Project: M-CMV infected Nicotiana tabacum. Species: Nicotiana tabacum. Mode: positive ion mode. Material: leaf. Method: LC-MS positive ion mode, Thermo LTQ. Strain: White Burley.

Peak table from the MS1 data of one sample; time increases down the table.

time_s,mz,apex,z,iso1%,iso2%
360,332.4,1.6e4,-,-,-
360,690.7,1.5e4,-,-,-
360,754.0,1.1e4,-,-,-
360,933.8,5.4e4,-,-,-
360,310.5,3.6e4,1,30,-
360,912.1,1.1e4,-,-,-
360,344.4,9.3e3,-,-,-
361,933.0,1.2e4,-,-,-
361,948.5,1.1e4,-,-,-
361,979.2,9.7e3,-,-,-
361,371.4,2.9e4,1,25,-
361,842.8,1.6e4,-,-,-
361,661.7,1.4e4,-,-,-
361,567.6,1.4e4,-,-,-
361,444.5,1.0e4,-,-,-
361,970.5,9.8e3,-,-,-
361,647.7,9.4e3,-,-,-
361,591.5,3.7e4,1,48,-
361,271.4,2.4e4,-,-,-
361,302.4,1.6e4,-,-,-
361,743.5,1.4e4,-,-,-
361,744.6,1.3e4,-,-,-
361,579.2,1.2e4,-,-,-
361,753.0,1.1e4,-,-,-
361,548.5,8.9e3,-,-,-
362,341.5,5.0e4,1,34,-
362,511.3,2.2e4,-,-,-
362,443.5,1.8e4,-,-,-
362,843.4,1.7e4,1,66,-
362,190.2,8.9e3,-,-,-
362,660.0,1.9e4,-,-,-
362,736.6,1.8e4,-,-,-
362,397.5,1.8e4,-,-,-
362,735.8,1.6e4,-,-,-
362,686.3,1.2e4,-,-,-
362,569.7,9.2e3,-,-,-
363,658.4,3.8e4,-,-,-
363,659.3,2.6e4,-,-,-
363,399.5,1.2e4,-,-,-
363,158.2,9.5e3,-,-,-
